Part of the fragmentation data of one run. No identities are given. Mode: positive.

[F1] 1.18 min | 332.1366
149.0333 999
104.9998 520
150.0350 197
58.9566 107
216.0054 104
106.0148 102
232.9121 102
224.0502 84

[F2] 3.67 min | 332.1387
149.0327 999
105.0004 938
76.9976 152
230.1080 139
148.8568 130
184.9638 128
198.9776 126
185.0233 115
187.0436 111
151.0359 102
166.0787 102
258.9204 98
106.0026 96
206.0735 93
156.8628 89
150.0357 87
100.0408 80
184.0456 76

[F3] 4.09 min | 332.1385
149.0315 999
104.9990 636
181.0691 136
275.1033 132
150.0381 118
161.0390 95
200.9939 95
145.0701 93
206.9449 93
199.0477 81
105.9985 61

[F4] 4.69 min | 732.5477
184.0497 999
190.0986 132
383.2796 122
306.2655 120
294.1617 119
138.1167 113
185.0674 112
375.7355 112
86.0564 107
434.0943 105
175.0099 102
339.3590 102
549.4778 100
112.0019 98
554.8452 97
281.8243 95
651.1904 95
219.0991 93

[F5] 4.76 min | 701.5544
184.0498 999
240.0847 127
86.0584 109
107.0493 107
365.1751 106
394.8195 106
331.8784 104
149.0412 101
337.0842 101
386.7163 99
104.0766 97
528.1829 97
97.0310 96
554.9578 94
227.0810 92
434.2229 92
669.4009 91
308.7408 89

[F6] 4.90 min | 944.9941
944.9910 999
260.7985 603
219.1140 585
436.0768 585
67.0798 567
721.6887 558
150.9797 540
767.1404 540
591.4682 531
263.9964 522
809.8506 504
905.1116 486
831.3810 477
769.5925 468
613.4539 459
738.4847 450
872.4290 450
168.0112 441

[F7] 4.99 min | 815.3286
184.0503 999
815.3306 243
274.0751 226
725.5380 164
146.9511 156
168.0419 149
185.0528 139
264.2739 139
281.1137 137
637.3496 135
211.0288 130
153.9255 126
86.0545 124
296.8922 124
587.1339 122
629.5379 122
687.1582 120
755.5180 115

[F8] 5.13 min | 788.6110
184.0512 999
185.0546 341
786.5857 252
788.6057 170
605.5378 142
183.9698 118
171.0891 113
764.4877 113
405.8769 107
606.6525 107
194.0525 105
284.1819 103
730.5422 100
337.3256 99
349.1592 99
439.1369 97
232.0449 94
187.0325 92

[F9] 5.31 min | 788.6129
184.0500 999
605.5504 216
185.0510 146
604.5414 99
786.5976 84
606.5518 82
729.4955 73
670.4401 69
193.0707 60
146.9510 58
86.0638 53
338.1004 53
432.6707 53
101.0597 52
231.1465 52
277.1525 52
522.3055 52
109.0688 52

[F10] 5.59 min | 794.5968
184.0498 999
124.9698 124
605.5530 123
204.0625 114
185.0570 113
146.9581 112
339.2768 91
737.5346 81
735.5353 79
792.5917 78
125.9711 67
104.0867 61
587.5146 61
340.2824 59
438.2710 59
495.5785 59
599.3695 59
695.4689 59

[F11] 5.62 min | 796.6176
184.0506 999
796.6134 592
794.6014 584
185.0527 334
605.5477 318
606.5484 301
792.5768 280
186.0497 182
794.5226 179
732.2880 174
792.6235 171
88.0642 168
341.2846 168
225.0334 163
528.2012 160
146.9561 157
500.2009 157
219.1548 155

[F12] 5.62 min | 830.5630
184.0491 999
146.9536 139
826.6548 127
645.4734 118
771.4966 114
428.3234 105
104.0888 102
367.1305 100
561.4958 95
172.0868 91
447.2228 88
540.5675 87
104.0705 85
199.1963 83
212.1222 80
345.1887 80
185.0523 79
314.9865 76

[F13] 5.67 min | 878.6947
184.0517 999
556.5231 175
538.5195 155
264.2498 130
149.1043 122
539.0386 109
343.1629 107
504.3354 103
360.0758 101
366.1337 101
313.2600 98
319.1815 97
809.5334 95
215.1239 94
361.8246 94
604.5273 91
768.6274 91
233.0062 89

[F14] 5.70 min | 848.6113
184.0497 999
250.2369 474
506.4808 364
176.0425 254
490.5685 247
86.0601 226
411.1369 202
172.0634 195
592.3917 195
659.5980 195
830.6117 195
789.4058 189
268.2546 186
146.9541 180
81.0093 177
445.3581 177
642.6003 177
52.9587 174

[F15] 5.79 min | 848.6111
184.0503 999
250.2337 410
506.4860 322
185.0520 232
830.5913 189
507.4939 186
808.0008 132
256.2462 129
209.0636 120
90.0554 101
238.2378 101
251.2393 96
647.3200 96
597.4807 95
184.0924 92
508.4966 91
343.2261 89
508.6163 89

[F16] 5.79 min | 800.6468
184.0504 999
185.0558 172
219.1540 103
186.0550 82
124.9679 59
504.3749 51
97.0676 47
387.2776 47
89.9233 40
194.9823 39
289.2854 39
86.0539 39
177.1362 38
263.1825 35
459.2501 34
345.9976 32
158.9738 32
439.0410 32

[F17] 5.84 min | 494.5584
494.5585 999
242.2643 177
362.7741 78
125.0489 72
340.3448 67
174.9704 64
214.8468 64
191.1361 63
363.1642 63
243.2681 59
241.2473 58
492.4325 56
252.2426 55
435.2156 52
189.0938 51
408.4484 51
184.0481 49
426.2192 48

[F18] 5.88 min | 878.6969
184.0503 999
878.6974 243
603.5318 213
601.5144 148
337.0846 136
556.5173 136
806.6060 131
148.9295 115
121.9992 114
84.1028 105
817.6119 105
121.0697 102
141.9615 101
539.5092 101
545.1434 101
532.5045 97
605.5497 89
430.2509 85

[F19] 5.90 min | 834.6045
184.0507 999
185.0559 128
474.3566 109
648.5064 103
695.6161 85
776.5892 85
830.5666 84
777.5907 83
652.5916 81
747.5281 78
126.9484 68
283.1242 68
204.0634 67
788.5627 67
351.0678 65
517.1663 64
146.9541 63
774.4920 62

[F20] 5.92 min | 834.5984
184.0498 999
834.5984 204
339.2957 122
831.5606 94
648.5078 92
780.5390 90
421.1412 82
778.5965 82
324.2161 80
776.5867 80
689.3698 76
177.0331 74
772.4799 73
361.2611 70
397.2327 68
830.8880 67
387.2950 66
651.5575 66

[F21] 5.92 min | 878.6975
184.0504 999
876.6808 126
601.5248 121
878.6896 111
874.6697 100
556.5244 97
755.5237 95
599.4935 90
518.9806 75
113.9762 74
754.5556 74
707.4521 72
750.2043 70
605.5855 67
267.1290 66
269.1996 66
538.2818 66
174.0406 64

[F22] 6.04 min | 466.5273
466.5258 999
294.2998 235
295.3033 169
134.9785 80
84.0681 71
176.0397 69
177.0357 69
317.0077 68
124.9782 67
89.0213 63
312.3090 63
196.1019 56
111.0820 55
168.0109 55
207.1907 55
237.1241 55
242.1343 54
195.0984 53

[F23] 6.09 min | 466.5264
466.5270 999
294.2994 80
295.3012 77
133.0551 72
463.0194 71
243.2698 66
268.2802 56
452.9114 56
83.0464 54
143.9822 53
331.8164 53
250.2444 52
134.9765 51
316.1868 51
271.2353 51
169.1728 49
177.0885 46
243.1556 46

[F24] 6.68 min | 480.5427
480.5437 999
256.2482 208
234.2372 80
478.5359 77
312.3181 75
312.3743 69
133.0513 65
256.2816 63
125.1003 62
230.2621 60
344.9971 59
404.6532 59
403.8099 55
108.0145 51
165.0989 50
476.0251 50
228.2478 49
240.2607 49

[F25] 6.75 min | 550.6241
550.6230 999
99.0488 90
282.0349 65
116.0405 64
314.2285 64
385.1622 64
183.0678 64
95.0485 61
107.0185 61
306.1301 56
223.0665 55
352.3767 54
547.3556 53
213.0673 52
509.5367 51
142.9131 50
272.2453 50
299.3504 50

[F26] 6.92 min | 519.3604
184.0502 999
251.0766 424
308.1367 359
519.3605 272
269.0836 245
507.4857 231
91.0605 178
307.1411 168
130.1748 160
125.0669 156
311.0989 154
250.2389 150
309.1273 150
313.1830 144
496.2631 142
486.6889 136
133.0536 130
342.1891 130

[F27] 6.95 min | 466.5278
466.5280 999
242.2648 92
102.0618 34
293.0752 30
291.0333 30
236.7419 28
166.0710 27
98.9617 27
154.9832 27
141.0510 25
154.1306 23
195.0928 23
244.8710 23
275.0473 23
149.0000 23
362.2711 23
97.0638 22
242.2956 22

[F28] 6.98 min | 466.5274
466.5264 999
242.2678 55
85.0632 37
130.9359 34
95.0447 34
456.8727 34
265.2675 33
83.0629 32
270.2945 31
445.3460 30
345.1558 29
243.2732 28
229.2224 27
240.2421 27
404.6891 27
420.8562 27
431.5018 27
284.2697 25

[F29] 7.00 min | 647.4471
647.4459 999
535.3215 249
264.2547 220
265.2552 135
423.1879 130
281.2310 88
181.0291 81
536.3189 80
283.2567 79
645.6080 77
184.0484 71
183.0264 68
366.3656 67
233.9908 66
280.9210 66
632.5220 66
645.5465 64
137.0585 64

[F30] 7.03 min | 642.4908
253.0541 999
181.0260 724
209.0609 376
207.0440 225
163.0500 213
235.0421 204
181.0625 196
254.0588 158
153.0296 152
191.0449 134
271.0645 117
283.2488 103
255.0571 96
182.0295 74
225.0538 66
210.0672 61
124.0837 56
139.0157 56

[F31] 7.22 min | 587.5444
587.5411 999
532.4917 138
272.1668 126
177.0934 109
441.2694 109
83.0249 107
355.2115 105
345.2816 98
529.3494 98
567.4951 98
585.4747 98
351.2174 96
381.3873 96
469.0505 96
585.4089 95
197.1283 89
296.3177 89
124.0572 88

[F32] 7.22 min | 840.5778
184.0496 999
178.0971 833
176.0946 424
840.5800 394
179.1059 379
146.9546 327
781.5099 327
780.5523 290
180.0905 285
658.5185 278
782.5588 245
185.0550 228
175.1000 226
782.5151 213
406.1729 208
309.2201 206
349.1230 196
838.6523 191

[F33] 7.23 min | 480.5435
480.5445 999
242.2650 111
256.2781 78
228.2095 64
256.2477 61
264.8276 44
101.0220 39
284.2802 37
313.3134 37
438.4887 36
134.9111 35
187.1310 33
285.2798 33
251.0511 32
308.1409 32
270.3035 31
102.0620 31
242.2372 31

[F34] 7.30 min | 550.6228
550.6233 999
338.3273 79
133.0570 60
298.3362 48
508.5351 48
509.5289 48
548.5963 48
146.0632 46
210.1289 46
177.0835 44
420.2238 44
494.5616 44
427.2628 42
299.3400 40
497.2843 39
239.0816 39
184.8638 38
284.2930 38

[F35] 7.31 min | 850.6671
184.0504 999
780.5435 114
124.9678 97
146.9549 89
850.6609 87
789.5719 82
86.0588 79
781.5538 76
185.0502 71
723.4869 71
848.6459 69
782.5584 66
190.0802 64
191.1116 55
721.4786 55
792.5789 53
665.5981 49
645.6252 47

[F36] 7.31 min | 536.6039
536.6071 999
282.2653 824
262.2370 544
264.2501 335
534.5518 260
492.5456 241
270.3002 239
284.2783 227
299.0488 221
149.0145 200
281.2815 184
299.3040 177
252.2507 163
280.2482 149
283.2701 144
215.1736 131
159.1797 128
213.1369 126

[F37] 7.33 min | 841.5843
184.0498 999
178.0983 585
349.1126 465
180.0938 303
367.1265 287
784.5765 247
781.5115 245
657.5105 237
782.5199 225
185.0504 222
146.9552 210
786.6029 182
783.5411 168
182.1038 162
252.1135 156
337.2605 152
179.1042 150
658.5120 150

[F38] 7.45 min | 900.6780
184.0487 999
900.6769 432
841.6071 335
242.2693 265
367.1328 257
406.1820 239
830.5443 236
726.4926 217
898.6083 203
185.0634 201
698.5663 198
780.5490 191
519.3073 180
697.5193 180
756.5605 180
843.6174 177
284.0350 175
839.5872 175

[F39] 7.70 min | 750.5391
184.0508 999
361.2627 409
185.0587 278
337.2658 196
611.5234 178
389.2976 173
177.1391 159
91.0149 141
143.0939 136
145.0725 130
320.9937 130
463.2557 125
362.2664 123
269.2195 118
313.2637 118
578.5298 118
146.9581 114
185.1045 114

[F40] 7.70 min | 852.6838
184.0516 999
109.0689 135
808.0081 130
133.0535 96
78.0036 92
796.4651 90
288.9175 81
197.0277 76
330.0811 76
162.9293 74
186.0850 69
558.3445 69
693.6204 68
104.0767 65
784.5992 64
132.9549 63
488.2820 63
512.1922 63

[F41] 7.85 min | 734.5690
184.0493 999
70.9979 102
319.9601 101
451.1754 93
286.8633 92
330.0019 92
175.0128 90
186.0607 90
104.0726 86
119.0523 86
503.7289 84
130.0387 83
402.7678 83
640.4159 83
595.0759 81
623.6738 81
513.1962 80
567.8596 80

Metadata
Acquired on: maXis
Sample: run type: blank; method: C18 reversed-phase, positive ESI, maXis qTOF
Dataset: Cross Sectional CF Sputum Samples
